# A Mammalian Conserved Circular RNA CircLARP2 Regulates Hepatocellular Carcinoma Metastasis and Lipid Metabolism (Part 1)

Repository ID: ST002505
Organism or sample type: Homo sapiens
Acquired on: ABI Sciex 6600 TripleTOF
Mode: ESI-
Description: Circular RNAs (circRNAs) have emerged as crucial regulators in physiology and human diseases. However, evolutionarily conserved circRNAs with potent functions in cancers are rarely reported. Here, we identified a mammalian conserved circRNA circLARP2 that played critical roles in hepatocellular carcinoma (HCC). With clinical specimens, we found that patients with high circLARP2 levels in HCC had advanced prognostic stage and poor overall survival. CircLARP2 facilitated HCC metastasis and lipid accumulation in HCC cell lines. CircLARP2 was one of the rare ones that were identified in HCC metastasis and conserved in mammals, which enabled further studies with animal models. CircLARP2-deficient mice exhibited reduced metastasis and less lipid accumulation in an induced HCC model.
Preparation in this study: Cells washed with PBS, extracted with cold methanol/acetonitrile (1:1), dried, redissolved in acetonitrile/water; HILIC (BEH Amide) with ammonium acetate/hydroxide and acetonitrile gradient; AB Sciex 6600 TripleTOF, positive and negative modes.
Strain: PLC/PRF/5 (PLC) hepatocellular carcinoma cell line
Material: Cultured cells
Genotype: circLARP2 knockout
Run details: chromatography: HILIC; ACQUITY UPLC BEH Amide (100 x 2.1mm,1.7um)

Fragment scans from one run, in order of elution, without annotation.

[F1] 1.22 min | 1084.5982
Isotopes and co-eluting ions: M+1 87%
over 30%: 353.048 / 1084.590
10 to 30%: 874.613
up to 10%: 129.056 / 267.083 / 351.943 / 353.006 / 354.047 / 357.094 / 375.027 / 454.945 / 751.074 / 800.558 / 874.468 / 874.493 / 874.538 / 874.584 / 874.638 / 875.578 / 1081.169

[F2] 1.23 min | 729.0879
over 30%: 353.048 / 729.080
10 to 30%: 375.030
up to 10%: 354.044 / 376.032

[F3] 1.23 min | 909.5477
over 30%: 353.051 / 729.084 / 909.542
up to 10%: 129.051 / 129.058 / 163.890 / 230.955 / 351.940 / 354.037 / 354.052 / 375.030 / 419.250 / 729.031 / 729.535 / 729.569 / 730.089 / 767.405 / 816.451 / 816.548

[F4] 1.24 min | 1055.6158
over 30%: 353.043 / 1055.624
up to 10%: 165.891 / 182.820 / 184.824 / 221.858 / 281.089 / 281.110 / 297.063 / 297.080 / 351.925 / 354.045 / 355.042 / 454.948 / 456.952 / 662.773 / 665.308 / 751.063 / 768.040 / 768.063 / 773.056 / 852.954 / 973.832 / 995.782 / 995.920 / 1019.839 / 1052.276 / 1053.260

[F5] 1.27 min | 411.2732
over 30%: 353.046 / 375.030
10 to 30%: 354.050 / 376.032
up to 10%: 57.978 / 74.025 / 78.919 / 79.959 / 80.918 / 93.031 / 129.058 / 209.106 / 271.069 / 273.092 / 333.281 / 351.956 / 365.279 / 373.853 / 377.278

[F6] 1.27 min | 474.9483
over 30%: 353.046 / 355.042 / 375.030
10 to 30%: 79.963 / 80.919 / 129.053 / 165.895 / 282.256 / 354.053 / 371.049 / 376.032 / 390.996 / 393.007 / 393.021
up to 10%: 61.988 / 78.916 / 163.892 / 182.803 / 263.016 / 281.086 / 281.251 / 356.057 / 365.263 / 392.979

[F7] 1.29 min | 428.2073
over 30%: 61.991 / 129.056 / 353.051 / 390.998
10 to 30%: 166.097 / 299.003 / 354.055 / 371.057 / 392.007 / 393.007
up to 10%: 45.996 / 59.015 / 74.027 / 78.916 / 80.915 / 80.968 / 100.929 / 115.037 / 116.928 / 130.062 / 136.875 / 165.898 / 192.051 / 212.106 / 277.018 / 287.140 / 355.058 / 384.303

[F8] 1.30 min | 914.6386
over 30%: 129.058 / 914.647
10 to 30%: 770.565
up to 10%: 130.056 / 183.065 / 281.249 / 438.019 / 729.069 / 744.535 / 746.514 / 751.040 / 762.513 / 767.051 / 771.560 / 771.584 / 911.717 / 911.772

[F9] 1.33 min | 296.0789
over 30%: 235.996

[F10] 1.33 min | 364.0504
over 30%: 61.988 / 78.917 / 109.073 / 117.036 / 169.093 / 255.107 / 277.084

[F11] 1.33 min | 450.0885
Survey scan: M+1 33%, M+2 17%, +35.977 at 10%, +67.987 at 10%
over 30%: 61.990 / 78.921 / 117.956 / 129.061 / 146.967 / 169.099 / 192.051 / 259.036 / 287.135 / 375.027 / 376.010 / 376.043 / 391.006 / 391.018
10 to 30%: 117.033 / 117.964 / 130.057 / 149.058 / 152.996 / 242.994 / 250.047 / 255.109 / 376.027 / 377.030 / 390.976 / 391.993 / 392.013 / 407.120

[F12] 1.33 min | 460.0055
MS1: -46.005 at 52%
over 30%: 375.027
10 to 30%: 356.036 / 356.059 / 376.043
up to 10%: 61.991 / 78.917 / 146.965 / 287.145 / 320.053 / 356.070 / 450.279

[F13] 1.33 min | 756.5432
over 30%: 375.027 / 756.553
10 to 30%: 146.965 / 267.233 / 281.235 / 293.244 / 353.043 / 356.038 / 506.310

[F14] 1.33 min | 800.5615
over 30%: 78.916 / 283.234 / 303.226 / 327.219 / 327.234 / 353.043 / 375.030 / 517.973 / 726.536 / 750.547 / 756.530 / 756.549 / 756.572 / 756.591 / 800.566

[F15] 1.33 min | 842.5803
over 30%: 768.546 / 792.563
10 to 30%: 111.015 / 279.228 / 281.239 / 327.229 / 742.546 / 746.564 / 750.559 / 768.597 / 769.552 / 790.515 / 792.531 / 800.487 / 800.526 / 800.554 / 801.568 / 842.570

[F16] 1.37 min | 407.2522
over 30%: 78.958 / 110.983 / 167.011 / 239.237 / 407.254
10 to 30%: 59.016 / 80.915 / 111.018 / 116.928 / 129.058 / 375.226
up to 10%: 61.990 / 74.006 / 78.916 / 80.905 / 80.967 / 96.958 / 119.941 / 146.960 / 192.040 / 192.051 / 195.133 / 206.918 / 287.076 / 325.039 / 325.179 / 375.237

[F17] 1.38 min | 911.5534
over 30%: 911.547
10 to 30%: 129.056 / 687.555
up to 10%: 94.924 / 119.944 / 130.056 / 179.864 / 180.036 / 281.244 / 283.258 / 353.041 / 688.540 / 688.569 / 743.546 / 752.034 / 761.488 / 761.531 / 761.570 / 762.462 / 762.505 / 762.536 / 767.526 / 768.546 / 773.044 / 774.049 / 817.548 / 818.553 / 908.682

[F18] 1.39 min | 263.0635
over 30%: 111.018
10 to 30%: 41.999
up to 10%: 61.987 / 79.955 / 80.963 / 94.925 / 106.028 / 108.039 / 108.043 / 112.119 / 115.038 / 116.038 / 116.928 / 121.023 / 122.024 / 129.043 / 129.054 / 133.001 / 136.041 / 165.052 / 222.950

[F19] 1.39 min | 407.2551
over 30%: 78.958 / 110.983 / 167.008 / 239.237
10 to 30%: 59.014 / 80.917 / 111.017 / 129.053 / 168.019
up to 10%: 78.916 / 80.965 / 104.973 / 129.062 / 192.053 / 255.051 / 375.218

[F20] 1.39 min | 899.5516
over 30%: 899.556
10 to 30%: 167.018 / 239.241 / 407.251 / 407.271 / 774.049
up to 10%: 61.987 / 78.958 / 80.917 / 111.018 / 115.035 / 129.050 / 138.878 / 353.046 / 407.223 / 747.490 / 747.524 / 752.057 / 770.573

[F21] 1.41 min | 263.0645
over 30%: 111.018
up to 10%: 41.998 / 61.987 / 71.051 / 79.953 / 80.913 / 80.963 / 96.953 / 101.062 / 115.031 / 115.043 / 116.927 / 129.053 / 150.022 / 165.056 / 176.048 / 178.052

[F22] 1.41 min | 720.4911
over 30%: 111.026 / 129.056 / 301.214 / 436.274 / 720.482
10 to 30%: 203.175 / 354.050 / 375.022 / 534.902 / 646.455

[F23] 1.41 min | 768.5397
over 30%: 716.527 / 768.550
10 to 30%: 279.238 / 281.251 / 303.236 / 305.239 / 375.027 / 375.049 / 376.019 / 716.497 / 716.550 / 717.535 / 718.518 / 718.563 / 720.463 / 720.501
up to 10%: 253.219 / 255.233 / 301.211 / 304.228 / 377.006 / 377.027 / 390.993 / 720.444

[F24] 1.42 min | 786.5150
over 30%: 281.242 / 353.041 / 375.033 / 716.519 / 718.537 / 751.071 / 768.504 / 768.543 / 768.570 / 768.586 / 769.571
10 to 30%: 353.059 / 699.475 / 700.486 / 713.547 / 718.511 / 751.048 / 769.532

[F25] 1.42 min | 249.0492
over 30%: 111.023
10 to 30%: 42.001 / 96.962
up to 10%: 59.015 / 61.987 / 77.038 / 78.917 / 80.917 / 87.006 / 93.032 / 93.043 / 96.971 / 101.060 / 115.044 / 118.895 / 120.005 / 120.039 / 129.059 / 134.011 / 135.023 / 135.049 / 148.003 / 149.999 / 162.019 / 163.888 / 163.901 / 169.838 / 178.004

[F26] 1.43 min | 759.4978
over 30%: 685.516 / 699.538
10 to 30%: 59.015 / 281.251 / 327.237 / 477.262 / 741.501 / 741.521
up to 10%: 61.985 / 89.023 / 119.040 / 200.080 / 253.210 / 279.228 / 353.041 / 354.042 / 393.007 / 672.449 / 685.472 / 686.495 / 699.489 / 699.515 / 700.475

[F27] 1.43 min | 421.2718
over 30%: 41.996 / 59.014 / 61.987 / 80.965 / 115.037 / 129.058 / 167.013 / 253.250 / 351.253

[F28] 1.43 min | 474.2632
over 30%: 281.244 / 281.256 / 353.043 / 354.042 / 354.061 / 355.037 / 375.041
10 to 30%: 59.013 / 61.989 / 115.034 / 129.056 / 184.061 / 192.003 / 282.242 / 369.116 / 421.267

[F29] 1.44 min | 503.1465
over 30%: 115.037 / 146.964 / 169.095 / 281.254 / 287.123 / 287.131 / 353.038 / 355.045 / 376.032 / 503.140
10 to 30%: 129.053 / 149.059 / 170.990 / 171.016 / 174.052 / 192.042 / 267.083 / 281.056 / 281.240 / 296.054 / 329.031 / 351.027 / 365.113 / 382.996 / 390.998

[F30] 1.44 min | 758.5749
over 30%: 698.546 / 758.564
10 to 30%: 269.256 / 281.254 / 391.001 / 536.502 / 685.494 / 685.546 / 699.557
up to 10%: 161.042 / 165.891 / 327.222 / 353.043 / 392.022 / 393.004 / 503.235 / 741.513

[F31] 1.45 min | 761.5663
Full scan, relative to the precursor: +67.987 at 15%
over 30%: 687.538
10 to 30%: 688.533
up to 10%: 61.987 / 255.224 / 281.240 / 283.237 / 301.204 / 327.224 / 327.234 / 328.234 / 375.022 / 452.267 / 536.492 / 674.458 / 687.596 / 688.481 / 688.511 / 698.535 / 698.587 / 701.557 / 702.499 / 702.544 / 734.516 / 758.471 / 758.506 / 758.549

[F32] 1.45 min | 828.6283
over 30%: 129.058 / 687.534 / 754.576
10 to 30%: 687.486 / 688.522 / 688.570 / 761.489 / 761.539 / 761.570 / 762.513 / 778.547
up to 10%: 111.020 / 688.492 / 698.516 / 746.499 / 747.517 / 754.506 / 755.568 / 762.540 / 776.541 / 778.595

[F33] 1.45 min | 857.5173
over 30%: 94.923 / 111.020 / 129.054 / 687.512 / 687.563 / 754.533 / 754.560 / 754.576 / 773.006 / 828.485 / 828.533 / 828.570 / 828.602 / 829.565

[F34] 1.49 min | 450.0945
over 30%: 61.988 / 117.956 / 169.099 / 243.007 / 287.135 / 375.025 / 391.012
10 to 30%: 114.043 / 149.061 / 174.052 / 199.013 / 225.146 / 250.058 / 255.110 / 259.034 / 353.046 / 376.024 / 377.030 / 391.999
up to 10%: 78.921 / 96.960 / 129.051 / 146.967 / 158.025 / 181.160 / 192.057 / 206.088 / 256.116

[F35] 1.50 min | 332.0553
over 30%: 61.987 / 74.005 / 129.056 / 134.047 / 180.025 / 180.040
10 to 30%: 59.014 / 78.918 / 79.955 / 80.923 / 112.990 / 113.026 / 115.040 / 116.934 / 119.950 / 130.059 / 137.008 / 142.052 / 150.063 / 163.042 / 164.043 / 199.013 / 200.082 / 200.094 / 206.071 / 212.063 / 217.052 / 258.921

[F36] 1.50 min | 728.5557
over 30%: 353.048
10 to 30%: 375.030
up to 10%: 281.246 / 728.545

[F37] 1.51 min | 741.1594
over 30%: 375.030
10 to 30%: 108.042 / 136.042 / 279.235 / 281.246 / 353.046 / 354.050
up to 10%: 138.059 / 253.212 / 353.027 / 375.057 / 376.021

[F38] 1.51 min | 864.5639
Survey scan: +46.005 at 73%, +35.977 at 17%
over 30%: 790.543
10 to 30%: 791.527
up to 10%: 281.249 / 327.237 / 375.016 / 375.030 / 376.024 / 691.515 / 741.157 / 741.493 / 770.593 / 791.017 / 791.551 / 805.005 / 864.557

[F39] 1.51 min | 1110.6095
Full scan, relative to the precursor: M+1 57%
over 30%: 353.048 / 1110.617
10 to 30%: 874.543 / 874.618 / 874.651 / 874.663
up to 10%: 115.037 / 353.085 / 354.050 / 354.071 / 744.531 / 744.561 / 800.542 / 815.512 / 874.347 / 874.447 / 874.489 / 875.607

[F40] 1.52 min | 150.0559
over 30%: 66.032

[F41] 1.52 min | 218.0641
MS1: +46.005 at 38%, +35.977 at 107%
over 30%: 55.022 / 108.043 / 116.936 / 122.058 / 129.051 / 130.068 / 158.064
10 to 30%: 41.999 / 59.013 / 74.027 / 78.912 / 101.023 / 107.036 / 121.053 / 128.046 / 144.035 / 176.022

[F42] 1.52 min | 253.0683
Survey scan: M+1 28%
over 30%: 115.041
10 to 30%: 96.962 / 157.122 / 171.135
up to 10%: 41.998 / 59.013 / 61.987 / 71.048 / 80.965 / 129.053 / 137.014 / 171.001 / 192.114 / 196.011 / 253.071

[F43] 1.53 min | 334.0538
over 30%: 74.009 / 166.097
10 to 30%: 75.011 / 115.038 / 134.042 / 193.048
up to 10%: 61.987 / 129.056 / 192.046 / 235.065

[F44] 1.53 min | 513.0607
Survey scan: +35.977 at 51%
over 30%: 375.030
10 to 30%: 353.056
up to 10%: 74.004 / 80.918 / 115.040 / 129.050 / 275.004 / 353.035 / 354.045 / 354.060 / 376.005 / 376.027 / 418.055

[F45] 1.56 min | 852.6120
over 30%: 778.551
10 to 30%: 61.988 / 92.928 / 768.566 / 779.559 / 802.555 / 802.587
up to 10%: 119.947 / 121.023 / 281.242 / 303.224 / 305.238 / 305.258 / 353.038 / 354.042 / 365.107 / 375.025 / 432.970 / 714.505 / 716.512 / 751.067 / 752.053 / 752.084 / 758.575 / 769.552 / 777.551 / 792.571 / 852.601

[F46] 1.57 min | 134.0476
over 30%: 92.028 / 107.039 / 134.049
10 to 30%: 65.013 / 65.020 / 68.029
up to 10%: 41.014 / 66.008 / 80.025 / 80.030 / 80.966 / 106.069 / 117.018 / 132.034

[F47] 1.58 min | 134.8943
over 30%: 99.926 / 134.894
10 to 30%: 66.016 / 99.912 / 105.038 / 108.033 / 108.043

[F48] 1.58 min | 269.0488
over 30%: 115.034 / 116.930 / 117.051 / 181.152 / 225.146

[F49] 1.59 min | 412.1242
over 30%: 115.037 / 354.055 / 375.028 / 376.030
10 to 30%: 353.052 / 377.033
up to 10%: 61.989 / 71.051 / 93.031 / 129.061 / 134.049 / 169.061 / 272.074 / 355.048

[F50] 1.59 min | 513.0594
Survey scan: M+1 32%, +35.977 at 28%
over 30%: 375.028
10 to 30%: 115.040
up to 10%: 80.915 / 149.061 / 187.010 / 192.044 / 254.901 / 287.131 / 353.049 / 353.062 / 354.061 / 376.024 / 377.006 / 377.030 / 433.204 / 495.092

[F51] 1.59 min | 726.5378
over 30%: 375.022 / 726.537
10 to 30%: 279.231 / 281.244 / 375.039
up to 10%: 253.217 / 267.086 / 282.247 / 353.041 / 513.182 / 674.517 / 676.496
